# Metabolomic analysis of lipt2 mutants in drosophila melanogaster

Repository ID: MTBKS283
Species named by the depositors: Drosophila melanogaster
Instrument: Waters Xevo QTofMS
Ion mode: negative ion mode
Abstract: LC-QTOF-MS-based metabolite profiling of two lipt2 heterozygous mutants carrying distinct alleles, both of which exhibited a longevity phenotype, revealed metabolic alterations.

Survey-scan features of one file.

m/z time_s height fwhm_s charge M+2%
564.338 878 2.5e1 6 - -
279.230 878 3.2e1 4 - -
227.202 879 1.3e3 4 1 -
277.219 879 3.6e2 4 - -
476.281 879 2.0e2 4 - -
412.310 880 1.8e2 3 - -
477.291 880 5.2e1 5 - -
609.332 880 2.3e1 3 - -
253.218 880 1.1e3 4 - -
307.229 881 4.0e2 3 - -
299.253 881 6.1e1 6 - -
102.936 881 2.3e1 8 - -
241.219 882 2.4e2 5 1 -
554.351 882 2.9e1 4 - -
452.282 882 4.8e2 3 1 -
347.223 882 7.3e1 3 - -
581.461 882 4.2e1 5 - -
279.233 883 4.3e3 3 1 -
560.487 883 6.3e1 6 - -
478.296 884 2.6e2 4 1 -
248.978 885 4.2e1 13 - -
587.516 885 4.9e1 4 - -
255.234 886 1.0e4 3 1 -
511.475 886 5.5e2 3 - -
323.223 886 1.1e2 4 - -
98.940 886 7.3e1 5 - -
132.944 886 6.5e1 16 - -
102.932 886 5.2e1 7 - -
134.892 886 2.0e1 4 - -
537.493 887 2.1e2 3 - -
230.868 887 5.7e1 6 - -
613.534 887 2.5e1 3 - -
115.924 887 1.8e1 13 - -
281.250 887 2.8e3 3 1 -
392.288 887 2.3e1 6 - -
415.310 888 2.6e1 5 - -
269.250 889 3.8e2 4 - -
315.255 889 1.8e1 6 - -
391.290 889 7.6e1 16 1 -
377.274 889 6.1e1 9 - -
897.500 889 2.8e1 4 - -
653.403 890 5.3e1 2 - -
480.311 890 2.7e1 4 - -
142.020 890 1.8e1 14 - -
100.934 892 1.3e3 5 1 4
567.540 892 9.3e2 3 - -
329.274 892 2.8e2 4 1 -
351.257 892 1.2e2 3 - -
98.941 892 9.0e1 4 - -
403.269 892 8.0e1 4 - -
615.544 892 6.7e1 6 - -
367.247 892 3.1e1 8 - -
231.872 892 1.7e1 6 - -
283.265 893 1.2e4 3 1 4
743.609 893 1.5e2 2 - -
131.150 893 1.9e1 2 - -
161.911 893 1.8e1 3 - -
591.290 894 8.0e1 5 - -
761.519 894 3.7e1 3 - -
776.523 894 2.3e1 5 - -
801.541 895 8.1e2 3 1 -
459.330 895 4.7e2 4 - -
788.530 895 3.0e2 3 - -
741.521 895 1.4e2 4 - -
505.334 895 1.3e2 3 - -
461.344 895 3.3e1 6 - -
540.441 896 4.8e1 3 - -
417.325 896 3.1e1 5 - -
592.281 896 2.7e1 6 - -
269.252 896 1.7e1 5 - -
778.473 896 3.1e2 3 - -
182.993 896 1.7e1 6 - -
611.376 896 1.7e1 5 - -
827.555 897 1.7e1 4 - -
405.309 898 2.0e1 4 - -
855.506 899 1.2e2 3 - -
119.037 899 3.0e1 11 - -
780.490 900 3.3e2 3 1 -
311.298 900 2.7e2 4 1 -
691.459 900 2.4e1 3 - -
227.203 900 1.7e1 6 - -
803.556 901 6.2e2 3 1 -
789.541 901 4.8e2 3 1 15
875.491 901 2.1e2 3 1 -
231.874 901 4.2e1 4 - -
831.505 901 2.7e2 3 1 -
717.471 901 1.4e2 4 - -
815.554 901 4.2e1 4 - -
744.500 902 1.2e2 4 - -
756.483 902 6.7e1 3 1 -
136.893 903 2.7e1 8 - -
857.519 903 2.8e2 3 1 -
459.330 903 5.7e1 4 - -
769.504 904 3.1e2 3 1 14
782.501 904 1.7e2 3 1 -
869.429 904 6.5e1 3 - -
134.895 904 5.7e1 11 - -
202.858 904 3.2e1 10 - -
609.384 904 2.7e1 3 - -
807.505 905 1.4e2 4 - -
591.279 906 2.9e2 5 1 17
161.911 906 6.5e1 10 - -
284.263 906 3.7e1 6 - -
522.324 906 3.4e1 3 - -
198.866 906 3.0e1 12 - -
719.493 906 2.2e2 3 1 -
808.523 906 4.9e1 5 - -
232.869 906 2.7e1 10 - -
91.006 906 1.9e1 13 - -
834.520 907 1.4e2 4 - -
758.496 907 1.3e2 4 1 -
256.240 907 2.0e1 5 - -
142.024 908 2.7e1 7 - -
230.870 909 3.8e2 12 1 -
200.859 909 3.5e2 12 1 -
745.504 910 9.9e2 4 1 12
859.538 910 4.0e2 4 1 17
522.327 910 9.9e1 3 - -
592.282 910 4.5e1 6 - -
771.520 910 1.4e3 3 1 13
784.514 910 3.2e2 3 1 -
495.304 910 3.1e2 2 1 -
491.355 910 2.0e2 2 - -
98.939 910 1.1e2 3 - -
451.353 910 6.9e1 4 - -
284.268 910 5.3e1 4 - -
61.988 910 3.0e1 3 - -
115.922 910 2.7e1 4 - -
806.485 910 2.3e1 4 - -
100.933 911 1.9e3 3 1 4
130.944 911 1.6e3 5 1 4
459.328 911 3.5e2 3 1 8
199.170 911 1.0e2 15 1 -
479.354 911 9.0e1 5 - -
128.949 911 8.2e1 6 - -
89.025 911 5.5e1 6 - -
131.149 911 3.6e1 4 - -
119.033 911 3.3e1 7 - -
128.004 911 1.7e1 6 - -
494.361 912 1.6e2 3 - -
466.373 912 5.3e1 4 - -
505.330 912 4.1e1 8 - -
832.453 912 2.4e1 5 1 -
541.413 914 3.8e1 3 - -
835.541 915 4.7e1 5 1 -
760.515 915 5.3e1 4 1 -
748.528 915 4.7e1 4 - -
284.264 915 3.7e1 4 - -
281.248 915 3.6e1 10 - -
835.529 915 2.6e1 6 - -
786.531 917 2.2e2 4 - -
142.021 917 2.9e1 18 - -
788.540 917 2.6e1 5 - -
279.231 917 4.8e1 6 - -
861.560 917 4.4e1 5 - -
128.004 918 1.7e1 8 - -
248.962 919 1.9e1 4 - -
491.359 920 2.6e1 13 - -
722.503 920 3.4e1 3 - -
508.358 921 3.5e1 5 - -
281.253 921 3.3e1 9 - -
699.478 921 2.7e1 5 - -
460.335 922 1.9e1 6 - -
762.531 922 1.4e2 3 - -
748.518 922 1.3e2 3 - -
660.466 922 9.9e1 3 - -
737.506 922 5.8e1 5 1 -
197.006 922 1.9e1 45 - -
824.544 923 3.2e1 4 - -
543.427 924 6.2e1 3 - -
686.479 924 3.3e2 4 1 13
788.545 926 3.2e2 4 1 13
774.534 926 2.3e2 4 1 16
119.036 926 3.1e1 22 - -
780.492 928 2.1e1 4 - -
712.495 929 6.9e2 3 1 12
814.563 929 2.5e2 4 1 -
800.549 929 2.2e2 4 - -
868.547 929 2.0e1 4 - -
840.580 932 2.5e2 3 1 18
826.560 932 2.1e2 4 1 13
738.509 933 9.5e2 4 1 11
256.241 933 2.6e1 10 - -
806.494 934 3.1e1 3 - -
894.555 934 1.8e1 6 - -
523.438 935 4.2e2 4 1 8
509.421 935 2.0e2 4 - -
499.404 935 4.1e1 4 - -
131.945 935 2.9e1 5 - -
700.484 935 2.2e1 4 1 -
100.934 936 2.2e2 4 - -
130.945 936 1.9e2 4 - -
89.024 936 3.5e1 24 - -
101.933 936 2.8e1 4 - -
99.008 936 2.4e1 6 - -
91.002 936 1.9e1 4 - -
142.020 936 2.1e1 6 - -
790.569 937 1.4e2 6 1 -
688.495 938 3.0e2 4 1 -
776.544 938 1.6e2 6 - -
792.550 938 1.9e1 6 - -
571.464 939 4.2e1 4 - -
782.496 941 3.2e1 4 - -
714.511 941 4.8e2 6 1 15
802.560 942 1.9e2 6 1 18
816.580 942 1.9e2 5 1 -
583.455 942 3.2e1 2 - -
740.525 945 7.3e2 4 1 12
842.599 945 1.3e2 5 1 -
828.585 945 1.2e2 5 1 17
609.480 945 1.9e1 5 - -
623.504 945 1.9e1 3 - -
808.509 946 3.2e1 5 - -
669.531 948 1.9e1 2 - -
209.005 949 1.7e1 13 - -
284.266 950 3.9e1 4 - -
248.963 950 2.5e1 6 - -
697.525 951 4.4e1 10 - -
699.504 951 1.8e1 8 - -
279.236 952 6.3e1 8 - -
131.947 952 2.2e1 10 - -
142.021 953 2.8e1 12 - -
505.339 953 2.2e1 10 - -
131.943 954 2.2e1 11 - -
180.974 955 2.1e1 13 - -
262.983 955 1.7e1 10 - -
716.525 957 1.4e2 4 - -
818.591 957 5.3e1 6 1 -
199.172 957 4.7e1 8 - -
99.007 957 2.8e1 24 - -
784.505 957 2.4e1 6 - -
804.575 957 5.5e1 4 1 -
742.540 959 1.8e2 5 1 -
119.037 961 3.1e1 15 - -
830.599 961 2.2e1 10 - -
711.540 962 3.9e1 9 1 -
256.239 962 2.8e1 4 - -
248.968 963 2.2e1 6 - -
726.546 964 2.9e1 4 1 -
180.971 964 2.2e1 7 - -
280.237 964 1.7e1 11 - -
248.956 966 3.1e1 3 - -
131.945 968 3.6e1 13 - -
180.974 968 2.2e1 11 - -
651.527 968 1.9e1 6 - -
91.004 968 1.8e1 27 - -
637.516 968 3.1e1 4 1 -
119.033 968 2.5e1 17 - -
98.941 968 2.0e1 15 - -
248.963 970 3.6e1 14 - -
234.986 970 1.9e1 11 - -
591.284 971 1.7e1 13 - -
142.023 973 3.3e1 24 - -
223.021 973 2.4e1 6 - -
505.333 973 2.0e1 6 - -
284.268 974 5.3e1 6 - -
697.560 976 1.8e1 6 - -
128.951 977 1.8e1 5 - -
131.945 978 2.9e1 11 - -
281.246 978 3.4e1 6 - -
255.234 980 1.9e2 52 - -
728.562 980 2.4e1 7 - -
209.003 981 2.0e1 12 - -
591.282 985 2.3e1 22 - -
280.236 985 1.8e1 15 - -
128.003 986 2.3e1 9 - -
91.005 986 1.8e1 10 - -
283.265 987 2.3e2 54 - -
527.449 987 9.0e1 6 1 15
248.966 987 3.6e1 8 - -
256.237 988 3.7e1 32 - -
128.951 988 2.3e1 6 - -
119.036 989 2.7e1 24 - -
234.983 989 1.7e1 8 - -
209.008 989 2.2e1 9 - -
180.975 991 2.2e1 6 - -
112.986 993 3.7e2 70 - -
209.003 994 1.7e1 5 - -
279.235 995 6.9e1 8 - -
234.987 996 2.0e1 8 - -
256.241 996 3.5e1 10 - -
128.946 996 1.9e1 5 - -
113.989 996 1.7e1 15 - -
180.972 997 2.0e1 10 - -
279.232 999 5.9e1 6 - -
284.270 999 5.8e1 22 - -
281.249 999 3.3e1 6 - -
89.025 1000 3.6e1 19 - -
330.972 1001 2.2e1 6 - -
102.957 1001 1.9e1 5 - -
100.934 1001 4.7e2 5 1 -
130.944 1001 3.4e2 41 1 6
125.044 1001 4.8e1 4 - -
119.037 1001 3.7e1 10 - -
459.334 1001 3.4e1 3 - -
426.988 1001 2.1e1 5 - -
141.016 1002 4.9e3 3 - -
127.001 1002 1.3e3 4 1 -
223.021 1002 4.8e2 3 - -
59.015 1002 4.0e2 6 - -
305.025 1002 3.9e2 3 - -
141.226 1002 3.9e2 4 - -
387.030 1002 2.7e2 3 - -
142.023 1002 2.5e2 3 - -
373.011 1002 1.7e2 4 - -
209.006 1002 1.5e2 4 - -
469.030 1002 1.3e2 3 - -
358.998 1002 7.6e1 3 - -
143.025 1002 6.8e1 5 - -
224.021 1002 3.5e1 3 - -
116.972 1002 2.0e1 5 - -
291.011 1003 2.1e2 3 - -
156.992 1003 3.0e2 2 - -
142.976 1003 9.4e1 4 - -
158.991 1003 2.7e1 4 - -
128.960 1004 3.1e1 3 - -
313.984 1005 1.8e1 6 - -
201.025 1006 1.1e2 3 - -
299.008 1006 8.6e1 6 - -
284.995 1006 5.8e1 3 - -
456.999 1006 3.7e1 4 - -
174.960 1006 3.4e1 5 - -
217.004 1007 1.7e3 4 - -
202.988 1007 7.5e2 5 - -
360.978 1007 2.2e2 4 - -
188.973 1007 2.0e2 4 - -
346.964 1007 9.0e1 4 - -
389.972 1007 7.8e1 5 - -
532.988 1007 6.3e1 5 - -
518.969 1007 6.0e1 3 - -
374.991 1008 2.3e2 4 - -
504.948 1008 2.1e1 6 - -
231.979 1010 3.1e2 8 - -
217.965 1010 1.4e2 6 - -
159.958 1010 3.1e1 6 - -
299.970 1010 2.3e1 3 - -
241.974 1010 1.8e1 2 - -
173.972 1011 8.5e1 6 - -
203.948 1011 5.0e1 6 - -
232.980 1013 4.4e1 8 - -
243.968 1013 3.4e1 4 - -
212.939 1014 3.6e1 9 - -
230.951 1014 3.5e1 5 - -
214.934 1014 1.9e1 3 - -
240.971 1015 3.3e2 8 - -
182.964 1015 1.2e2 9 - -
184.960 1015 9.2e1 8 1 50
226.953 1015 8.3e1 8 - -
168.949 1015 6.2e1 7 - -
230.946 1015 2.8e1 8 - -
124.960 1015 2.7e1 10 - -
172.944 1015 2.7e1 6 - -
158.932 1015 2.4e1 3 - -
170.945 1015 2.4e1 6 - -
110.942 1015 2.2e1 7 - -
198.922 1015 1.9e1 5 - -
126.956 1015 1.7e1 6 - -
242.967 1015 2.3e2 8 - -
244.967 1015 1.4e2 8 - -
228.952 1015 5.5e1 6 - -
126.954 1015 1.7e1 6 - -
216.932 1015 1.7e1 7 - -
217.004 1027 6.5e1 15 - -
112.986 1029 3.5e1 53 - -
119.034 1050 1.7e1 7 - -
240.968 1062 1.9e1 7 - -
202.987 1067 3.8e1 48 - -
156.992 1069 3.0e1 8 - -
172.829 1070 2.0e1 4 - -
119.036 1075 3.0e1 39 - -
156.990 1080 4.3e1 48 - -
112.985 1104 1.7e1 13 - -
142.976 1106 2.2e1 13 - -
217.003 1111 9.1e1 77 1 -
119.036 1114 2.1e1 11 - -
119.032 1118 2.3e1 7 - -
202.986 1120 3.4e1 55 - -
112.985 1121 2.0e1 8 - -
142.974 1122 1.7e1 8 - -
118.918 1123 1.8e1 19 - -
127.001 1126 5.5e1 83 - -
119.031 1126 2.2e1 7 - -
217.001 1129 8.2e1 12 - -
119.035 1133 2.4e1 24 - -
202.989 1145 2.7e1 7 - -
118.920 1146 1.8e1 15 - -
119.033 1153 1.7e1 8 - -
127.000 1156 6.1e1 36 - -
142.978 1160 1.7e1 14 - -
240.965 1163 1.7e1 8 - -
202.987 1168 3.0e1 15 - -
119.035 1169 2.3e1 6 - -
240.968 1172 2.1e1 15 - -
127.003 1173 4.9e1 10 - -
217.002 1174 8.6e1 55 - -
118.919 1178 1.9e1 37 - -
118.915 1181 1.8e1 8 - -
119.035 1188 2.0e1 9 - -
217.000 1191 7.2e1 4 - -
